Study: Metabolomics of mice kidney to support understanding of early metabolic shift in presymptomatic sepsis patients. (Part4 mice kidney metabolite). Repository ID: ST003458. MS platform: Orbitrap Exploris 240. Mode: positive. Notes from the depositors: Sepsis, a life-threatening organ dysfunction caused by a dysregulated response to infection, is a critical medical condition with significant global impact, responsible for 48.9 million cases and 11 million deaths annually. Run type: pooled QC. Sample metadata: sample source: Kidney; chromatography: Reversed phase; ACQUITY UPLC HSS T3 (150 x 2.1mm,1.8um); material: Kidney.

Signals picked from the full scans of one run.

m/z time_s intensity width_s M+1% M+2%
144.065 371 5.2e5 3 - -
134.081 371 3.2e5 4 - -
209.138 371 2.9e5 3 - -
336.179 371 2.9e5 3 - -
259.105 372 1.7e6 3 - -
382.227 372 1.2e6 3 44 -
439.267 372 1.1e6 3 - -
294.145 372 5.7e5 3 - -
444.318 372 4.1e5 3 - -
820.437 372 4.0e5 3 96 -
432.245 372 3.5e5 3 - -
374.872 372 3.4e5 3 - -
346.180 372 3.2e5 3 - -
671.377 372 3.0e5 2 - -
260.160 372 2.4e5 6 - -
614.123 372 2.4e5 3 - -
732.373 372 2.4e5 3 78 -
594.847 372 1.4e6 3 67 -
243.134 372 1.3e6 3 - -
692.918 372 1.0e6 3 67 -
393.727 372 7.8e5 5 - -
261.145 372 7.4e5 3 - -
402.235 372 7.1e5 3 - -
326.169 372 6.9e5 6 - -
379.877 372 6.8e5 3 55 -
373.245 372 5.3e5 6 - -
424.217 372 5.0e5 5 - -
735.402 372 4.7e5 3 - -
401.203 372 4.4e5 3 - -
391.237 372 3.8e5 3 - -
171.114 372 3.6e5 3 - -
214.107 372 2.6e5 5 - -
407.266 372 2.6e5 3 - -
599.391 373 2.1e6 3 38 10
593.345 373 1.9e6 3 93 -
584.377 373 1.3e6 2 - -
265.122 373 1.1e6 3 - -
472.325 373 8.2e5 3 - -
472.240 373 7.9e5 3 33 -
292.692 373 7.9e5 3 - -
339.164 373 7.9e5 3 - -
317.182 373 6.6e5 4 - -
371.229 373 6.3e5 3 - -
515.580 373 4.9e5 3 102 -
772.867 373 4.6e5 3 84 -
621.767 373 4.4e5 3 63 -
580.333 373 4.0e5 5 - -
445.511 373 3.6e5 3 - -
160.097 373 3.2e5 3 - -
360.217 373 2.9e5 5 - -
357.213 373 2.6e5 7 - -
509.794 374 1.9e6 3 60 -
233.150 374 1.4e6 3 - -
308.197 374 1.0e6 3 - -
549.986 374 9.7e5 3 85 -
389.240 374 8.6e5 3 - -
635.368 374 8.3e5 3 59 -
658.313 374 7.7e5 3 76 -
439.211 374 7.5e5 3 55 -
411.222 374 7.3e5 5 - -
843.141 374 5.0e5 3 167 -
456.268 374 4.9e5 3 - -
633.109 374 4.0e5 3 - -
328.708 374 3.6e5 3 - -
520.785 374 3.5e5 3 - -
559.321 374 3.5e5 2 - -
335.218 374 2.9e5 3 - -
338.171 374 2.9e5 3 - -
656.408 374 2.6e5 3 - -
463.764 374 2.6e5 3 - -
714.452 374 2.4e5 5 - -
374.238 374 2.4e5 4 - -
147.076 374 1.2e6 3 - -
312.153 374 8.6e5 3 - -
415.261 374 8.1e5 3 41 -
290.171 374 7.4e5 3 - -
310.138 374 7.4e5 3 - -
346.137 374 7.2e5 3 - -
288.155 374 7.1e5 3 - -
360.202 374 7.0e5 3 - -
486.050 374 4.7e5 3 - -
340.151 374 3.6e5 3 - -
485.771 374 3.4e5 3 - -
353.180 374 2.6e5 3 - -
610.828 374 2.5e5 3 - -
375.224 374 2.4e5 7 - -
314.208 375 1.5e6 3 - -
324.156 375 1.2e6 3 15 -
500.356 375 8.6e5 3 - -
580.807 375 4.7e5 3 70 -
332.182 375 4.4e5 4 - -
410.201 375 4.1e5 4 - -
576.829 375 4.1e5 3 - -
602.316 375 3.8e5 3 - -
285.124 375 3.4e5 3 - -
754.426 375 2.7e5 3 - -
343.198 375 2.4e5 3 - -
185.128 376 1.6e6 3 - -
239.137 376 1.5e6 3 - -
604.831 376 1.0e6 3 68 -
413.201 376 9.2e5 3 - -
523.293 376 9.0e5 3 48 -
391.219 376 6.4e5 3 - -
515.794 376 5.8e5 3 - -
372.187 376 5.6e5 3 - -
530.294 376 4.8e5 3 - -
363.243 376 4.6e5 3 - -
681.353 376 4.1e5 3 74 -
692.742 376 3.5e5 3 110 -
484.759 376 3.5e5 3 - -
579.325 376 3.3e5 4 - -
336.203 376 3.2e5 3 - -
282.143 376 3.2e5 6 - -
454.571 376 2.8e5 3 - -
366.166 376 2.6e5 3 - -
508.272 376 2.0e6 3 86 -
761.905 376 8.7e5 3 80 -
540.315 376 5.7e5 3 - -
209.138 376 2.9e5 3 - -
779.874 376 2.6e5 3 92 -
634.342 377 9.9e5 3 70 -
553.277 377 8.7e5 3 88 -
359.229 377 8.7e5 3 - -
320.164 377 6.4e5 3 - -
555.315 377 5.1e5 3 - -
297.143 377 4.8e5 3 - -
423.231 377 4.7e5 3 72 -
520.252 377 4.6e5 3 99 -
432.733 377 4.0e5 3 - -
502.324 377 3.2e5 3 - -
729.383 377 3.1e5 3 - -
381.211 377 2.6e5 4 - -
606.323 378 1.5e6 3 57 -
625.003 378 1.5e6 3 110 -
293.150 378 1.2e6 3 - -
577.291 378 1.2e6 3 60 -
483.620 378 1.1e6 3 82 -
329.218 378 7.2e5 3 - -
403.219 378 6.9e5 3 - -
316.187 378 6.3e5 3 - -
304.187 378 6.0e5 3 - -
581.989 378 5.1e5 3 109 -
724.927 378 5.0e5 3 - -
683.365 378 4.6e5 3 - -
326.169 378 4.3e5 3 - -
829.413 378 4.2e5 3 82 -
451.267 378 4.0e5 4 - -
624.679 378 3.3e5 3 - -
371.193 378 2.6e5 3 - -
441.788 378 1.6e6 3 51 -
358.207 378 1.5e6 3 - -
481.941 378 1.5e6 3 100 -
527.356 378 1.2e6 4 28 -
648.682 378 1.1e6 3 108 -
722.407 378 1.0e6 3 71 -
780.942 378 9.0e5 3 89 -
539.302 378 8.5e5 3 106 -
430.266 378 7.3e5 3 - -
492.318 378 5.5e5 3 - -
495.756 378 5.4e5 3 - -
532.292 378 5.3e5 3 98 -
509.298 378 5.3e5 2 - -
797.935 378 4.3e5 3 - -
688.363 378 3.7e5 3 - -
294.861 378 3.6e5 3 - -
225.123 378 3.4e5 3 - -
122.096 378 2.9e5 4 - -
370.742 378 2.5e5 3 - -
72.081 379 1.8e6 3 - -
743.456 379 1.3e6 3 114 -
213.160 379 1.2e6 3 - -
467.562 379 9.9e5 3 74 -
324.190 379 9.6e5 3 - -
554.312 379 9.2e5 3 104 -
490.910 379 8.0e5 3 89 -
160.097 379 7.3e5 3 - -
76.039 379 7.2e5 3 - -
132.102 379 6.6e5 3 - -
700.840 379 6.0e5 3 - -
269.126 379 5.9e5 3 - -
727.063 379 5.4e5 3 - -
185.165 379 4.8e5 3 - -
505.620 379 4.8e5 3 80 -
409.208 379 4.6e5 3 - -
736.364 379 4.3e5 3 - -
558.094 379 3.0e5 3 - -
558.345 379 2.7e5 3 - -
732.382 379 2.7e5 3 - -
447.318 380 1.7e6 3 - -
500.356 380 1.5e6 3 - -
300.192 380 1.3e6 5 15 -
659.614 380 1.3e6 3 53 -
239.137 380 1.2e6 3 - -
460.313 380 1.1e6 3 - -
379.712 380 9.7e5 3 - -
659.864 380 8.8e5 3 - -
673.039 380 7.7e5 3 114 -
359.265 380 7.6e5 3 - -
330.143 380 7.6e5 3 - -
642.315 380 6.9e5 3 47 -
